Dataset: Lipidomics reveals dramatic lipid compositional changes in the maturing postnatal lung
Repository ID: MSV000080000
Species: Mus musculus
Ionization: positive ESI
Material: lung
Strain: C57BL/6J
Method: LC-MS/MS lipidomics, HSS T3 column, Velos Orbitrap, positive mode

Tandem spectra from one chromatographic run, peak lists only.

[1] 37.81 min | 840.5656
655.5243, 999 | 183.9932, 323 | 822.5991, 219 | 623.5507, 101 | 385.3248, 82
313.2941, 77 | 487.2534, 64 | 781.5498, 61 | 669.6060, 47 | 777.4603, 45
461.1979, 45

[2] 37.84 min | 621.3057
565.2072, 999 | 621.3101, 303 | 509.2120, 212 | 335.2137, 52 | 377.0759, 42

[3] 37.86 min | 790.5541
605.5742, 999 | 619.4769, 345 | 573.4988, 317 | 184.0912, 111 | 649.5495, 96
772.6582, 46

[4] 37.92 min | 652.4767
184.0722, 999 | 185.0757, 300 | 186.0764, 147

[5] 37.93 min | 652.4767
183.9831, 999 | 184.9889, 316 | 185.9895, 180

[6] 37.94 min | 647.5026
183.9915, 999 | 361.2510, 355 | 629.4932, 118 | 337.3555, 112 | 269.2029, 70
184.9436, 43

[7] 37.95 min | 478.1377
460.9892, 999 | 433.3201, 221 | 429.1294, 134 | 419.2271, 82 | 446.3276, 62
459.5166, 57 | 420.2846, 56 | 418.3291, 52

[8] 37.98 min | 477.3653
459.3276, 999 | 432.3896, 970 | 445.4289, 682 | 460.3618, 640 | 417.3582, 452
419.3532, 312 | 333.2937, 288 | 431.4070, 235 | 321.2377, 211 | 427.2615, 173
283.0824, 153 | 184.0061, 139 | 403.2411, 124 | 407.2996, 120 | 441.4819, 120
277.1301, 102 | 329.2658, 101 | 421.2685, 101

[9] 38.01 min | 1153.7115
1135.8054, 999 | 846.6185, 630 | 844.6729, 379 | 520.5325, 317 | 845.6609, 259
682.6008, 156 | 1090.7043, 103 | 264.2560, 89 | 965.0348, 82 | 521.5629, 73
1091.6926, 68 | 789.4041, 68 | 1124.5302, 66 | 1041.2493, 62 | 700.3450, 61
1136.5719, 61 | 890.1429, 57 | 824.6744, 56

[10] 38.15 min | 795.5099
184.0721, 999 | 313.2719, 446 | 311.2343, 172 | 385.2710, 123 | 293.2253, 104
185.0756, 90 | 95.0850, 70 | 269.2238, 68 | 124.9989, 65 | 129.0534, 50
185.1316, 46 | 145.1006, 45 | 104.1070, 43

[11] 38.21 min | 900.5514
813.5022, 999 | 882.6509, 258 | 814.5315, 200 | 883.7615, 163 | 840.5686, 130
715.7061, 120 | 572.2209, 97 | 681.0693, 75 | 842.5886, 73 | 706.6090, 63
744.4783, 61 | 644.2135, 48 | 648.4498, 48 | 764.7920, 47 | 747.6390, 47
826.4706, 46 | 828.7318, 45 | 571.2041, 44

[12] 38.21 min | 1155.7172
1137.7305, 999 | 521.7230, 486 | 684.7265, 252 | 702.6044, 204 | 927.8154, 192
864.9532, 174 | 765.0013, 155 | 1138.6660, 149 | 683.8574, 146 | 790.7754, 144
955.0370, 139 | 1098.3806, 134 | 934.6140, 133 | 539.4606, 129 | 993.6783, 127
1082.4073, 125 | 820.7544, 121 | 928.4539, 120

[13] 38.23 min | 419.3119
275.0948, 999 | 127.0349, 510 | 293.0716, 227 | 85.0649, 172 | 289.1117, 163
261.0350, 143 | 148.9414, 102 | 141.0425, 81 | 113.1259, 59 | 265.2023, 53
401.3239, 41

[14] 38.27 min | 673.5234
184.0267, 999 | 184.9908, 171 | 656.5442, 113 | 615.4318, 82

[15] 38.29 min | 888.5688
703.6072, 999 | 870.5349, 502 | 584.2141, 359 | 829.4646, 317 | 704.5537, 264
511.2211, 241 | 647.6041, 206 | 828.5958, 196 | 485.2389, 190 | 385.2112, 170
497.1234, 166 | 745.6573, 163 | 801.6226, 160 | 628.5634, 156 | 684.5277, 140
686.5490, 128 | 830.5383, 127 | 560.5031, 123

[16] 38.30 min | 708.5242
650.5101, 999 | 184.0555, 406 | 567.5428, 143 | 185.1315, 122 | 663.4922, 109
690.6241, 67 | 186.0663, 54 | 523.5598, 51 | 691.5631, 46

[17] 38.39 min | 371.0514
328.9762, 999 | 355.0580, 571 | 195.0065, 282 | 353.0684, 282 | 259.1508, 204
294.9994, 139 | 311.0591, 126 | 129.0617, 53 | 147.0649, 47 | 241.1392, 43
269.0225, 40

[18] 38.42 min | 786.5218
183.9543, 999 | 645.5264, 272 | 768.3745, 216 | 727.5457, 130 | 601.7219, 119
769.3219, 76 | 743.4976, 54 | 184.8687, 49 | 433.4168, 48 | 688.7164, 44

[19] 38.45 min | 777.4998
184.0722, 999 | 313.2718, 231 | 314.2752, 190 | 311.2352, 133 | 185.0759, 123
312.2379, 117 | 386.2748, 110 | 294.2283, 105 | 293.2253, 91 | 385.2715, 77
155.0095, 58 | 129.0541, 55 | 269.2255, 54 | 270.2279, 48 | 213.1619, 47
124.9989, 47 | 186.0768, 45

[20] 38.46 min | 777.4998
760.5785, 999 | 386.2119, 879 | 385.2672, 796 | 314.2209, 334 | 313.2218, 265
311.2521, 206 | 184.0527, 194 | 312.2236, 166 | 293.1833, 143 | 294.1738, 131
637.6082, 129 | 449.1959, 97 | 387.0812, 96 | 761.5576, 89 | 450.3158, 58
392.2862, 53 | 367.3199, 52 | 624.6111, 52

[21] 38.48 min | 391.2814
279.1042, 999 | 148.9707, 913 | 261.1512, 198 | 166.9757, 197 | 71.0740, 113
373.2544, 78

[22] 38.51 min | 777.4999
184.0719, 999 | 313.2716, 597 | 385.2709, 418 | 311.2345, 364 | 293.2244, 260
185.0754, 139 | 269.2244, 113 | 155.0093, 80 | 129.0536, 78 | 213.1626, 57
777.5032, 50 | 367.2589, 49 | 171.1152, 45 | 227.1777, 43 | 283.2410, 43

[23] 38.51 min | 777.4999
385.2311, 999 | 759.5002, 507 | 313.2292, 310 | 311.1886, 210 | 293.1793, 170
183.9621, 96 | 449.2354, 87 | 269.2186, 67

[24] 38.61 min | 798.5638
780.5380, 999 | 544.3406, 775 | 526.3253, 290 | 657.6068, 250 | 183.9980, 193
739.5376, 62

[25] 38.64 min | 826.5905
183.9901, 999 | 808.5884, 116 | 685.5054, 112 | 327.2003, 89 | 739.4003, 56

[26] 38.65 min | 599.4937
314.2318, 999 | 315.2303, 655 | 313.2247, 605 | 319.3077, 150 | 263.1893, 90
312.3046, 56 | 268.1468, 47

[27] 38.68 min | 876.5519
789.4390, 999 | 184.0721, 785 | 485.2008, 276 | 572.2248, 60 | 185.0761, 53
142.9481, 48

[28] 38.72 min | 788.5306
184.0409, 999 | 603.5726, 303 | 647.6167, 166 | 770.5698, 118 | 729.4626, 63

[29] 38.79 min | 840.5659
184.0719, 999 | 385.2711, 138 | 437.2005, 78 | 438.2043, 69 | 623.5001, 55

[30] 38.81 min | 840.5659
385.2425, 999 | 655.5386, 639 | 623.4875, 528 | 777.5453, 190 | 437.2398, 186
438.1845, 156 | 822.5485, 143 | 759.5005, 122 | 313.2888, 117 | 183.9977, 115
795.5955, 102 | 766.4559, 76 | 510.1352, 73

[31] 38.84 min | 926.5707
286.9411, 999 | 866.5908, 724 | 522.6401, 631 | 909.8088, 556 | 839.4955, 538
908.8544, 377 | 841.5573, 361 | 637.4668, 270 | 625.4351, 245 | 792.5681, 216
605.6995, 203 | 623.4991, 183 | 805.5797, 178 | 847.5028, 174 | 685.6775, 162
595.1866, 157 | 663.5493, 154 | 871.5028, 148

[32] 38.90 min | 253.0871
235.1573, 999 | 196.0952, 727 | 236.2212, 427 | 138.0605, 322 | 178.1217, 223
211.0863, 163 | 195.2202, 161 | 193.1533, 99 | 138.9763, 55 | 140.1578, 46
98.1358, 44 | 179.1719, 44 | 155.2029, 40

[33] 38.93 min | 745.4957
573.5317, 999 | 183.9817, 988 | 727.5073, 601 | 604.6133, 351 | 434.2361, 222
435.2545, 208 | 185.0850, 165 | 687.5896, 141 | 728.7494, 128 | 669.4628, 107
543.8522, 95 | 617.5148, 94 | 685.5667, 87 | 418.2303, 84 | 433.3559, 80
737.1312, 75 | 311.1741, 73 | 406.2955, 72

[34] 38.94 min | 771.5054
599.5222, 999 | 753.5048, 600 | 713.4750, 563 | 361.2521, 364 | 184.0370, 343
712.5488, 165 | 313.3259, 152 | 598.5392, 143 | 597.5443, 131 | 185.0169, 80
589.5244, 73 | 269.2397, 65 | 459.2477, 58 | 342.2690, 56 | 735.5068, 48
600.7725, 47 | 267.2956, 43 | 754.5193, 42

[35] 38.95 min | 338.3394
321.2292, 999 | 303.2608, 416 | 265.2549, 210 | 320.2460, 99 | 247.2538, 81
135.0781, 69 | 121.0171, 62 | 226.1577, 59 | 282.2742, 58 | 111.1042, 56
95.0534, 54 | 321.9557, 53 | 198.1411, 53 | 109.0710, 51 | 165.1091, 50
149.0746, 46 | 123.1151, 46 | 240.1633, 45

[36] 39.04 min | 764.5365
623.4601, 999 | 746.5211, 370 | 183.9955, 242 | 437.2151, 155 | 547.5278, 99
747.3674, 90 | 339.2852, 62 | 579.5759, 62 | 364.2345, 46 | 706.5330, 42

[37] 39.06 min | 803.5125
184.0721, 999 | 339.2869, 139 | 185.0756, 115 | 385.2715, 44

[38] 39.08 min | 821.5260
184.0720, 999 | 339.2871, 806 | 385.2700, 219 | 311.2337, 125 | 638.4751, 75
293.2238, 60 | 185.0770, 48 | 483.2453, 41 | 213.1638, 40 | 121.1018, 40

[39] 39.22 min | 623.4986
337.1988, 999 | 339.1905, 249 | 369.3296, 84 | 311.2652, 79 | 605.5206, 76
269.2073, 68 | 313.2336, 53 | 171.0646, 51 | 337.8100, 46 | 183.9880, 44
237.1460, 42

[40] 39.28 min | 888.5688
870.6033, 999 | 703.7041, 539 | 814.5676, 395 | 871.4976, 393 | 852.6136, 290
828.9512, 240 | 832.5914, 211 | 829.6827, 206 | 815.4821, 169 | 510.3376, 160
825.7308, 159 | 790.6837, 139 | 517.4865, 137 | 785.5378, 125 | 606.2356, 122
812.9070, 120 | 811.5697, 115 | 846.7026, 113

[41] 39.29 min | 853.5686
835.5667, 999 | 389.2708, 445 | 184.0294, 356 | 387.3731, 258 | 469.3853, 237
668.5487, 219 | 385.2412, 211 | 766.5508, 178 | 793.5017, 148 | 779.5917, 147
699.5780, 132 | 625.5176, 90 | 761.5720, 86 | 185.0455, 79 | 817.7731, 75
748.6760, 68 | 836.5300, 66 | 667.5756, 54

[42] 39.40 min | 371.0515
328.9847, 999 | 355.0701, 773 | 194.9757, 286 | 353.0777, 271 | 259.1239, 197
311.0944, 126 | 294.9485, 114 | 241.1759, 66 | 147.0132, 54 | 129.0318, 50
269.0179, 42

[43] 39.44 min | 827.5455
184.0136, 999 | 687.5210, 718 | 810.6205, 610 | 597.5390, 446 | 769.5671, 378
643.6425, 365 | 185.1144, 200 | 598.6385, 182 | 741.6488, 143 | 671.6412, 124
723.5896, 96 | 768.3785, 86 | 730.7343, 78 | 711.4111, 68 | 792.5745, 65
186.0861, 64 | 705.6671, 61 | 610.4635, 60

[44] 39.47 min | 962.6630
693.2493, 999 | 731.4154, 954 | 749.3026, 679 | 527.3695, 514 | 675.4485, 468
637.3772, 357 | 581.2615, 209 | 471.2206, 162 | 639.4053, 151 | 619.3677, 133
843.6523, 103 | 583.2841, 101 | 787.5217, 91 | 749.9396, 73 | 636.7593, 63
805.3596, 61 | 899.7068, 49 | 944.5557, 44

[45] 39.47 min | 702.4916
184.0720, 999 | 185.0756, 257 | 186.0763, 113

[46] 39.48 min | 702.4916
184.0145, 999 | 185.0371, 295 | 185.9961, 111 | 540.5425, 108

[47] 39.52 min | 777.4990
184.0719, 999 | 313.2714, 469 | 385.2707, 242 | 311.2345, 236 | 185.0754, 138
293.2246, 137 | 777.5010, 59 | 269.2239, 57 | 129.0536, 40

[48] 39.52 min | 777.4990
385.2204, 999 | 759.5145, 789 | 313.2048, 402 | 183.9915, 183 | 311.1755, 179
293.1516, 166 | 449.3299, 113 | 269.1444, 48 | 367.2738, 46 | 386.1742, 41

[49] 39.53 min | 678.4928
184.0721, 999 | 185.0757, 195 | 186.0763, 102 | 124.9991, 64

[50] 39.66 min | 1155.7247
702.6646, 999 | 864.8364, 702 | 368.9085, 666 | 540.4619, 574 | 1138.3022, 351
909.6433, 298 | 675.2136, 288 | 698.5470, 275 | 863.9663, 254 | 1070.7938, 245
1038.6062, 220 | 645.8864, 210 | 1067.6768, 208 | 489.3656, 167 | 1001.7390, 165
599.2662, 155 | 522.6248, 153 | 739.1268, 148

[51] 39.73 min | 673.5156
184.0143, 999 | 614.4976, 144 | 387.2491, 126 | 655.4521, 107

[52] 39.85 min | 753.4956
361.2232, 999 | 735.5167, 784 | 313.2364, 321 | 269.1920, 213 | 287.1993, 105
449.2503, 102 | 361.8915, 70 | 184.1174, 49 | 666.3901, 47 | 599.5714, 40

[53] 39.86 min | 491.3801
473.3897, 999 | 446.1767, 266 | 428.3612, 214 | 474.2992, 126 | 455.5301, 111
431.2501, 93 | 345.1706, 84 | 463.5341, 81 | 299.1772, 66 | 379.1408, 64
433.3344, 63 | 417.2923, 63 | 403.0648, 62 | 375.4333, 61 | 297.2556, 56
389.3371, 55 | 461.2775, 54 | 195.0932, 52

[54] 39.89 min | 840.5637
655.5898, 999 | 623.5219, 684 | 759.6052, 265 | 385.3515, 159 | 777.5424, 148
313.2805, 144 | 822.6183, 120 | 183.9949, 98 | 510.2899, 77 | 795.4980, 72
509.3718, 71 | 463.2588, 62 | 766.5475, 55 | 437.2562, 50 | 781.5187, 44
438.2487, 41

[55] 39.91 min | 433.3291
275.0667, 999 | 141.0777, 991 | 289.0446, 825 | 127.0762, 816 | 293.1143, 613
85.0854, 460 | 307.1545, 443 | 99.0400, 229 | 320.8708, 138 | 148.9480, 107
322.9811, 85 | 415.2839, 83 | 239.1418, 57 | 167.0056, 44

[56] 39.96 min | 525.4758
212.1275, 999 | 211.1257, 778 | 240.2098, 745 | 239.1812, 649 | 507.3325, 641
241.1545, 451 | 213.1923, 277 | 123.0908, 229 | 124.1453, 170 | 137.0583, 159
138.0998, 149 | 184.0377, 128 | 125.0476, 108 | 109.0738, 101 | 221.2686, 94
194.1329, 80 | 468.9912, 77 | 193.1660, 75

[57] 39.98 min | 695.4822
677.5031, 999 | 636.4475, 923 | 184.1485, 826 | 637.4686, 540 | 678.4772, 328
635.4263, 218 | 185.1285, 185 | 186.0798, 179 | 340.2691, 178 | 583.4587, 150
633.3838, 130 | 623.6999, 127 | 321.1564, 124 | 368.3498, 117 | 521.6316, 114
575.7350, 113 | 253.1999, 113 | 554.5801, 113

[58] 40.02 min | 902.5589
815.5104, 999 | 717.6565, 622 | 844.5366, 596 | 884.6924, 350 | 642.4573, 309
842.5787, 238 | 603.6429, 225 | 885.7308, 223 | 287.0895, 213 | 816.8390, 209
597.5388, 180 | 888.6040, 171 | 708.2992, 169 | 870.3632, 152 | 509.0962, 149
820.6486, 137 | 841.8491, 136 | 840.2665, 134

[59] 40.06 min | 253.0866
235.1714, 999 | 196.1209, 736 | 236.2176, 349 | 138.0551, 276 | 178.1076, 232
211.0005, 140 | 195.0833, 99 | 193.0248, 64 | 194.0273, 48 | 217.2186, 40

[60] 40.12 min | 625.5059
314.2194, 999 | 313.2329, 645 | 315.3228, 303 | 339.3169, 297 | 369.2717, 194
340.2772, 184 | 239.1380, 183 | 345.2861, 182 | 367.2755, 177 | 240.1544, 176
368.2565, 170 | 145.1208, 161 | 185.0368, 155 | 341.2758, 154 | 183.0574, 153
171.0234, 140 | 159.0001, 138 | 227.1644, 122

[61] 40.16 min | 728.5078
184.0721, 999 | 185.0757, 227 | 186.0763, 102

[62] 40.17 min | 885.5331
625.5291, 999 | 624.5184, 330 | 700.5737, 321 | 623.5437, 163 | 827.5369, 150
368.2910, 89 | 313.3149, 61 | 367.3141, 58 | 314.3105, 55 | 809.7957, 53
626.4963, 47 | 867.6740, 46 | 369.3483, 46 | 710.5173, 45

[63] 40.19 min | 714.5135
184.0462, 999 | 616.5657, 169 | 696.5740, 160 | 697.6030, 155 | 573.6004, 111
679.6185, 92 | 655.4584, 79 | 590.6951, 69 | 682.4791, 61 | 451.3757, 60
578.6780, 55 | 659.5149, 51 | 386.3258, 51 | 615.5046, 49 | 315.3635, 49
656.7192, 48 | 551.4857, 46 | 565.5750, 45

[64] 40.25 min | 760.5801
183.9603, 999 | 619.5029, 979 | 601.4879, 100 | 742.5339, 94 | 575.5300, 47

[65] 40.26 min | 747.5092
184.0306, 999 | 337.2324, 761 | 729.5005, 634 | 689.3860, 576 | 711.5763, 410
364.1840, 240 | 565.4966, 198 | 606.6249, 164 | 185.0484, 161 | 365.2780, 145
313.2636, 140 | 384.2802, 130 | 562.4799, 94 | 383.2828, 91 | 649.4443, 89
575.6107, 81 | 730.4458, 64 | 496.3386, 53

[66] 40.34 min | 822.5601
804.5570, 999 | 184.0367, 114 | 496.3135, 102

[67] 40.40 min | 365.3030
333.2977, 999 | 365.3044, 584 | 347.2582, 249 | 334.3025, 139 | 348.2475, 68
291.3111, 45 | 305.1609, 42

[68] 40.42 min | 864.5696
540.5624, 999 | 846.6501, 344 | 702.5444, 156 | 805.6575, 79 | 463.1671, 71
522.7310, 68 | 184.0931, 66 | 679.5376, 63 | 681.5045, 42

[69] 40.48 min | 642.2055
593.0681, 999 | 371.0708, 704 | 355.0593, 620 | 445.1168, 432 | 607.2343, 260
597.4841, 188 | 223.0027, 147 | 577.1865, 77 | 386.2486, 61 | 388.3118, 54
624.5104, 51 | 207.0314, 46

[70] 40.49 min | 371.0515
329.0178, 999 | 355.0952, 892 | 194.9839, 314 | 353.0942, 269 | 259.1761, 242
311.1117, 117 | 294.9979, 112 | 129.1088, 66 | 268.9416, 57 | 241.0999, 56
147.0738, 52

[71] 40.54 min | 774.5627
183.9735, 999 | 756.5110, 214 | 520.3829, 115 | 496.3772, 94

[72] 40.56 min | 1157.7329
704.7009, 999 | 1139.8079, 970 | 979.1689, 534 | 540.6638, 512 | 827.4979, 498
1140.5432, 493 | 541.6852, 472 | 837.0479, 470 | 524.7305, 460 | 523.4886, 381
865.8688, 371 | 542.7219, 367 | 1148.7463, 350 | 313.3838, 339 | 522.6454, 322
912.5717, 313 | 592.5773, 305 | 615.8406, 298

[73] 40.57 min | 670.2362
593.0884, 999 | 355.0217, 977 | 371.1004, 702 | 445.0683, 595 | 607.1674, 239
223.0118, 153 | 652.5398, 104 | 576.9724, 101 | 429.1703, 75 | 207.0587, 48

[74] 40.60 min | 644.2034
595.0774, 999 | 373.1808, 272 | 626.5347, 248 | 357.0679, 231 | 447.1563, 185
371.0083, 118 | 520.9092, 101 | 609.3308, 99 | 356.1046, 94 | 445.2728, 92
446.2712, 92 | 404.2902, 87 | 579.0802, 83 | 355.0714, 64 | 222.9853, 54
627.3895, 44 | 581.4802, 44 | 616.4155, 44
